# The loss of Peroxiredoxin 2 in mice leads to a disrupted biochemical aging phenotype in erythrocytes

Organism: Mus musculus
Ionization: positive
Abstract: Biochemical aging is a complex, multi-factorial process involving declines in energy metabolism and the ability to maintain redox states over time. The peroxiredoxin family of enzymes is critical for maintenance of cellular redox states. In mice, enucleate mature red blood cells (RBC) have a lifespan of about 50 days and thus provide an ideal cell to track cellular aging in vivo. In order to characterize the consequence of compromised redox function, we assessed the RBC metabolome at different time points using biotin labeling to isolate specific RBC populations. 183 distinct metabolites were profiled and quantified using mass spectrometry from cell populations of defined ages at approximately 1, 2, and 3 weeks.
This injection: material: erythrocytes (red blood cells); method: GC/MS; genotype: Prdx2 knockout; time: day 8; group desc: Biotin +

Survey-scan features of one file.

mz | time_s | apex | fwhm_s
79.0 | 240 | 6.6e4 | 3
149.1 | 241 | 1.2e5 | 3
267.4 | 241 | 5.9e4 | 1
146.4 | 242 | 1.3e5 | 1
69.8 | 242 | 6.0e4 | 3
84.0 | 242 | 8.0e4 | 4
55.2 | 242 | 6.7e4 | 3
283.0 | 242 | 6.0e4 | 1
281.3 | 243 | 1.4e5 | 2
209.2 | 243 | 1.3e5 | 1
248.1 | 243 | 1.7e5 | 1
206.3 | 243 | 1.1e5 | 5
190.2 | 243 | 1.1e5 | 1
145.9 | 243 | 6.5e4 | 1
86.4 | 244 | 7.4e4 | 2
114.7 | 244 | 9.3e4 | 1
51.1 | 244 | 6.7e4 | 1
204.8 | 244 | 8.3e4 | 2
133.9 | 244 | 8.1e4 | 2
177.2 | 244 | 7.1e4 | 2
224.1 | 245 | 2.7e5 | 1
101.1 | 245 | 2.3e5 | 1
71.1 | 245 | 2.1e5 | 2
189.1 | 245 | 1.8e5 | 1
99.1 | 245 | 1.7e5 | 1
119.1 | 245 | 1.7e5 | 1
316.2 | 245 | 1.6e5 | 1
70.1 | 245 | 1.6e5 | 1
102.1 | 245 | 1.4e5 | 2
137.1 | 245 | 1.4e5 | 1
87.1 | 245 | 1.3e5 | 2
144.0 | 245 | 1.2e5 | 2
136.6 | 245 | 1.2e5 | 2
143.1 | 245 | 9.6e4 | 2
157.1 | 245 | 8.8e4 | 2
63.2 | 245 | 8.4e4 | 1
66.2 | 245 | 7.5e4 | 2
61.1 | 245 | 6.8e4 | 1
85.1 | 245 | 6.0e4 | 1
60.0 | 245 | 5.7e4 | 1
132.0 | 245 | 2.6e5 | 2
115.1 | 245 | 2.5e5 | 1
135.0 | 245 | 2.5e5 | 1
172.7 | 245 | 2.2e5 | 1
58.2 | 245 | 2.1e5 | 2
69.0 | 245 | 1.9e5 | 4
178.1 | 245 | 1.8e5 | 1
130.2 | 245 | 1.6e5 | 1
132.5 | 245 | 1.4e5 | 2
121.0 | 245 | 1.3e5 | 1
103.0 | 245 | 1.2e5 | 2
196.2 | 245 | 1.1e5 | 2
205.2 | 245 | 1.1e5 | 1
86.1 | 245 | 9.8e4 | 3
57.3 | 245 | 9.3e4 | 1
118.1 | 245 | 8.3e4 | 1
105.0 | 245 | 7.7e4 | 2
116.2 | 245 | 7.4e4 | 2
122.1 | 245 | 7.3e4 | 2
250.1 | 245 | 7.0e4 | 1
260.5 | 245 | 6.9e4 | 1
258.1 | 245 | 6.1e4 | 1
81.0 | 245 | 6.1e4 | 2
283.2 | 245 | 6.1e4 | 2
68.4 | 246 | 6.3e4 | 2
125.2 | 247 | 2.0e5 | 1
55.1 | 247 | 9.3e4 | 4
84.1 | 247 | 7.4e4 | 1
187.5 | 247 | 7.3e4 | 1
56.1 | 247 | 1.6e5 | 2
110.1 | 247 | 1.1e5 | 1
82.1 | 247 | 6.7e4 | 1
100.2 | 247 | 7.8e4 | 1
71.6 | 248 | 1.6e5 | 2
206.3 | 249 | 1.6e5 | 2
78.1 | 249 | 7.7e4 | 3
209.2 | 249 | 1.7e5 | 2
295.1 | 249 | 1.1e5 | 2
133.0 | 249 | 9.4e4 | 3
115.1 | 249 | 5.7e4 | 2
190.8 | 249 | 1.1e5 | 2
71.0 | 250 | 6.5e4 | 2
191.7 | 250 | 1.4e5 | 2
96.2 | 250 | 7.8e4 | 1
130.9 | 250 | 7.1e4 | 3
146.2 | 250 | 6.1e4 | 1
66.0 | 250 | 6.9e4 | 4
132.2 | 250 | 5.7e4 | 3
193.2 | 251 | 1.3e5 | 2
120.4 | 251 | 9.1e4 | 2
170.2 | 251 | 8.6e4 | 1
319.3 | 251 | 7.5e4 | 1
282.3 | 251 | 6.3e4 | 1
225.2 | 252 | 1.4e5 | 2
318.3 | 252 | 1.3e5 | 1
209.1 | 252 | 1.4e5 | 1
95.8 | 252 | 7.4e4 | 2
71.0 | 252 | 5.8e4 | 1
51.1 | 253 | 5.9e4 | 1
85.5 | 253 | 1.9e5 | 2
114.8 | 253 | 1.7e5 | 1
58.1 | 253 | 1.7e5 | 1
174.2 | 253 | 8.0e4 | 1
130.3 | 253 | 7.0e4 | 1
117.2 | 253 | 6.0e4 | 1
131.1 | 253 | 1.4e5 | 2
100.1 | 253 | 1.1e5 | 2
85.0 | 253 | 8.7e4 | 1
116.2 | 253 | 6.5e4 | 1
187.5 | 254 | 8.9e4 | 2
84.2 | 254 | 7.5e4 | 2
281.2 | 255 | 1.1e5 | 2
170.1 | 255 | 1.1e5 | 4
96.1 | 256 | 6.5e4 | 2
148.2 | 256 | 1.5e5 | 3
68.6 | 256 | 7.7e4 | 2
143.0 | 257 | 7.3e4 | 2
51.2 | 257 | 5.7e4 | 1
93.1 | 258 | 6.3e4 | 3
57.1 | 258 | 1.9e5 | 1
84.2 | 258 | 7.9e4 | 3
57.9 | 258 | 7.3e4 | 2
120.1 | 258 | 1.0e5 | 2
209.1 | 259 | 1.1e5 | 3
208.1 | 259 | 2.3e5 | 2
295.2 | 259 | 1.3e5 | 1
98.1 | 259 | 7.4e4 | 2
156.0 | 260 | 6.0e4 | 1
172.7 | 260 | 8.3e4 | 1
172.1 | 260 | 8.0e4 | 2
129.3 | 260 | 1.8e5 | 3
173.2 | 260 | 1.5e5 | 2
128.2 | 260 | 1.4e5 | 1
151.1 | 261 | 8.9e4 | 3
52.9 | 261 | 1.5e5 | 1
218.1 | 261 | 1.4e5 | 1
186.9 | 261 | 6.5e4 | 2
60.1 | 262 | 2.7e5 | 1
103.1 | 262 | 2.0e5 | 1
56.1 | 262 | 1.7e5 | 1
89.0 | 262 | 1.7e5 | 1
203.2 | 262 | 1.6e5 | 1
175.1 | 262 | 1.6e5 | 2
143.2 | 262 | 1.6e5 | 1
86.1 | 262 | 1.5e5 | 2
51.1 | 262 | 1.2e5 | 1
217.3 | 262 | 1.1e5 | 2
99.1 | 262 | 1.1e5 | 2
112.9 | 262 | 8.8e4 | 2
202.5 | 262 | 7.9e4 | 1
94.2 | 262 | 7.7e4 | 2
84.7 | 262 | 6.4e4 | 2
105.0 | 262 | 1.1e5 | 1
65.1 | 262 | 1.0e5 | 1
206.2 | 262 | 8.2e4 | 3
98.8 | 262 | 7.5e4 | 2
68.0 | 262 | 6.2e4 | 1
280.9 | 262 | 8.0e4 | 2
96.2 | 263 | 8.1e4 | 3
282.1 | 263 | 6.1e4 | 1
146.2 | 264 | 1.1e5 | 2
170.2 | 265 | 6.4e4 | 2
222.2 | 265 | 1.9e5 | 1
103.0 | 266 | 1.3e5 | 1
130.8 | 266 | 7.7e4 | 2
206.1 | 266 | 1.1e5 | 3
78.1 | 266 | 6.0e4 | 1
224.8 | 267 | 5.8e4 | 2
70.1 | 267 | 8.5e4 | 2
146.6 | 268 | 2.4e5 | 1
148.2 | 268 | 2.0e5 | 2
193.2 | 268 | 1.5e5 | 1
242.2 | 268 | 9.2e4 | 2
145.7 | 268 | 8.6e4 | 2
120.1 | 268 | 7.0e4 | 2
319.1 | 268 | 6.2e4 | 1
76.1 | 268 | 1.8e5 | 4
272.1 | 268 | 1.5e5 | 1
187.6 | 268 | 1.3e5 | 2
189.1 | 268 | 1.0e5 | 2
56.1 | 268 | 1.0e5 | 2
102.3 | 268 | 1.0e5 | 1
131.1 | 268 | 9.3e4 | 2
58.1 | 268 | 8.9e4 | 3
177.1 | 268 | 6.5e4 | 1
226.2 | 268 | 6.0e4 | 1
225.2 | 268 | 1.9e5 | 2
132.9 | 268 | 1.5e5 | 4
194.2 | 268 | 8.8e4 | 2
57.2 | 268 | 8.4e4 | 1
318.3 | 268 | 7.4e4 | 2
318.0 | 268 | 1.3e5 | 2
100.0 | 268 | 1.3e5 | 2
133.2 | 268 | 7.5e4 | 3
151.1 | 268 | 7.0e4 | 1
145.0 | 268 | 6.9e4 | 2
267.2 | 269 | 5.9e4 | 5
102.1 | 270 | 1.5e5 | 1
118.1 | 270 | 1.2e5 | 1
96.0 | 270 | 7.5e4 | 3
86.1 | 270 | 6.7e4 | 2
61.2 | 270 | 5.7e4 | 2
59.1 | 270 | 1.1e5 | 2
117.1 | 270 | 9.8e4 | 2
280.8 | 270 | 8.9e4 | 2
116.1 | 270 | 7.0e4 | 1
119.3 | 270 | 5.9e4 | 3
159.6 | 270 | 1.2e5 | 2
132.3 | 270 | 9.8e4 | 1
158.7 | 270 | 8.8e4 | 2
191.8 | 271 | 1.5e5 | 1
206.4 | 271 | 1.2e5 | 4
170.1 | 272 | 7.0e4 | 1
205.8 | 272 | 8.7e4 | 2
67.1 | 272 | 6.1e4 | 1
282.3 | 272 | 5.8e4 | 1
78.0 | 272 | 6.0e4 | 4
281.2 | 273 | 1.3e5 | 9
71.0 | 273 | 6.1e4 | 1
280.7 | 274 | 6.9e4 | 1
130.8 | 274 | 5.9e4 | 1
100.3 | 275 | 5.7e4 | 1
55.1 | 275 | 9.2e4 | 1
100.0 | 275 | 1.1e5 | 2
133.2 | 275 | 8.5e4 | 3
86.1 | 276 | 6.6e4 | 5
145.8 | 276 | 5.7e4 | 2
170.1 | 276 | 7.2e4 | 4
280.8 | 276 | 1.1e5 | 1
149.1 | 276 | 1.4e5 | 2
131.4 | 276 | 6.7e4 | 1
149.3 | 277 | 8.7e4 | 1
191.5 | 277 | 8.2e4 | 1
66.1 | 277 | 7.6e4 | 2
221.2 | 277 | 5.8e4 | 1
205.4 | 277 | 6.5e4 | 2
96.2 | 277 | 7.9e4 | 1
190.0 | 278 | 6.9e4 | 1
163.2 | 279 | 1.2e5 | 1
267.2 | 280 | 7.4e4 | 1
209.1 | 280 | 1.1e5 | 2
78.0 | 281 | 6.5e4 | 3
141.1 | 281 | 6.4e4 | 2
57.0 | 281 | 1.3e5 | 1
61.1 | 281 | 1.2e5 | 1
186.8 | 281 | 8.0e4 | 2
142.4 | 282 | 2.7e5 | 1
71.1 | 282 | 2.0e5 | 1
146.2 | 282 | 1.4e5 | 2
116.0 | 282 | 1.3e5 | 1
96.0 | 282 | 1.2e5 | 2
204.2 | 282 | 9.9e4 | 1
103.0 | 282 | 8.4e4 | 1
206.2 | 282 | 6.9e4 | 4
102.2 | 282 | 6.2e4 | 1
60.0 | 282 | 6.0e4 | 1
115.1 | 282 | 7.5e4 | 1
126.4 | 283 | 2.6e5 | 1
149.2 | 283 | 2.2e5 | 2
83.1 | 283 | 2.1e5 | 2
99.2 | 283 | 1.8e5 | 1
50.4 | 283 | 1.6e5 | 1
269.3 | 283 | 1.6e5 | 1
61.0 | 283 | 1.0e5 | 1
144.0 | 283 | 9.6e4 | 1
111.0 | 283 | 8.2e4 | 1
112.3 | 283 | 7.3e4 | 1
62.0 | 283 | 7.2e4 | 1
132.1 | 283 | 5.8e4 | 2
270.3 | 284 | 2.8e5 | 1
131.1 | 284 | 2.3e5 | 1
68.2 | 284 | 2.1e5 | 1
107.1 | 284 | 2.0e5 | 1
81.0 | 284 | 1.8e5 | 1
82.3 | 284 | 1.4e5 | 1
169.2 | 284 | 1.3e5 | 1
97.1 | 284 | 1.2e5 | 2
145.3 | 284 | 1.2e5 | 2
66.1 | 284 | 1.1e5 | 3
195.2 | 284 | 1.0e5 | 1
90.0 | 284 | 1.0e5 | 1
60.1 | 284 | 1.0e5 | 1
51.1 | 284 | 9.7e4 | 2
195.8 | 284 | 9.7e4 | 1
53.1 | 284 | 9.5e4 | 1
135.2 | 284 | 9.4e4 | 1
104.2 | 284 | 9.3e4 | 1
106.2 | 284 | 7.6e4 | 1
194.2 | 284 | 7.1e4 | 1
105.1 | 284 | 6.3e4 | 1
102.2 | 284 | 6.1e4 | 3
52.2 | 284 | 5.8e4 | 1
62.1 | 284 | 9.8e4 | 2
89.1 | 284 | 6.9e4 | 2
193.1 | 284 | 8.0e4 | 7
132.9 | 285 | 1.3e5 | 2
65.5 | 285 | 6.2e4 | 3
131.7 | 285 | 5.8e4 | 2
100.1 | 285 | 2.1e5 | 3
94.0 | 285 | 1.8e5 | 2
103.1 | 285 | 1.5e5 | 1
114.1 | 285 | 1.3e5 | 2
191.2 | 285 | 1.2e5 | 2
101.2 | 285 | 1.1e5 | 1
283.2 | 285 | 5.7e4 | 3
145.9 | 285 | 1.3e5 | 2
188.5 | 285 | 1.0e5 | 2
266.9 | 285 | 7.4e4 | 2
163.2 | 286 | 8.2e4 | 1
282.2 | 286 | 5.9e4 | 2
68.0 | 286 | 1.8e5 | 2
96.2 | 286 | 2.1e5 | 1
102.1 | 286 | 1.1e5 | 1
99.2 | 286 | 9.6e4 | 1
187.8 | 287 | 1.1e5 | 2
281.1 | 288 | 2.1e5 | 4
146.6 | 288 | 1.4e5 | 3
71.5 | 289 | 1.0e5 | 1
209.1 | 289 | 1.0e5 | 1
120.1 | 289 | 1.0e5 | 2
193.4 | 289 | 6.7e4 | 2
148.6 | 291 | 8.9e4 | 1
90.7 | 291 | 8.7e4 | 1
190.2 | 291 | 7.4e4 | 2
80.6 | 291 | 2.7e5 | 2
89.1 | 291 | 2.6e5 | 1
61.1 | 291 | 2.1e5 | 1
79.0 | 291 | 9.9e4 | 1
119.7 | 291 | 9.6e4 | 1
84.1 | 291 | 8.7e4 | 1
95.1 | 291 | 7.8e4 | 1
57.1 | 291 | 2.0e5 | 1
66.2 | 291 | 1.7e5 | 2
53.2 | 291 | 1.3e5 | 1
71.0 | 291 | 7.8e4 | 2
355.3 | 291 | 7.6e4 | 2
80.0 | 291 | 6.8e4 | 2
96.7 | 291 | 5.8e4 | 1
154.2 | 292 | 1.4e5 | 1
96.1 | 292 | 8.4e4 | 1
203.2 | 293 | 1.9e5 | 2
282.2 | 293 | 8.2e4 | 2
78.1 | 293 | 7.1e4 | 3
87.2 | 293 | 6.3e4 | 1
56.1 | 293 | 2.2e5 | 1
142.1 | 293 | 1.4e5 | 1
146.3 | 293 | 1.3e5 | 1
58.1 | 293 | 7.5e4 | 1
103.0 | 293 | 6.4e4 | 1
117.1 | 293 | 6.0e4 | 2
202.7 | 293 | 5.9e4 | 3
115.2 | 293 | 5.7e4 | 2
101.1 | 293 | 1.2e5 | 1
116.1 | 293 | 9.4e4 | 3
88.1 | 293 | 6.0e4 | 1
176.2 | 295 | 1.9e5 | 1
146.1 | 295 | 1.5e5 | 2
133.2 | 295 | 1.4e5 | 2
101.1 | 295 | 1.2e5 | 2
131.0 | 295 | 1.1e5 | 2
86.2 | 295 | 1.0e5 | 2
58.2 | 295 | 9.8e4 | 2
144.8 | 295 | 7.8e4 | 2
205.1 | 295 | 7.3e4 | 2
132.0 | 295 | 5.7e4 | 2
146.4 | 295 | 2.7e5 | 2
204.2 | 295 | 2.4e5 | 1
66.0 | 295 | 2.0e5 | 1
59.1 | 295 | 1.9e5 | 2
71.2 | 295 | 1.2e5 | 2
87.0 | 295 | 6.3e4 | 2
100.6 | 295 | 1.0e5 | 1
206.2 | 295 | 8.8e4 | 4
119.8 | 295 | 8.5e4 | 2
175.5 | 295 | 6.2e4 | 2
193.1 | 296 | 7.0e4 | 2
85.9 | 296 | 6.6e4 | 4
96.1 | 296 | 9.2e4 | 2
100.0 | 296 | 1.6e5 | 1
266.9 | 297 | 9.0e4 | 2
170.1 | 297 | 6.5e4 | 4
190.7 | 298 | 8.5e4 | 3
120.1 | 298 | 9.7e4 | 5
145.7 | 299 | 6.9e4 | 4
71.7 | 299 | 1.2e5 | 1
218.3 | 299 | 8.1e4 | 1
132.2 | 299 | 6.7e4 | 4
143.3 | 299 | 5.7e4 | 1
221.2 | 300 | 6.5e4 | 2
96.5 | 300 | 6.3e4 | 2
120.0 | 300 | 7.5e4 | 3
281.2 | 301 | 1.5e5 | 5
86.0 | 301 | 9.8e4 | 1
56.1 | 301 | 9.7e4 | 2
117.2 | 301 | 7.1e4 | 2
144.3 | 301 | 2.3e5 | 2
59.0 | 301 | 1.5e5 | 1
117.0 | 301 | 1.4e5 | 2
131.0 | 301 | 1.3e5 | 2
116.1 | 301 | 1.0e5 | 1
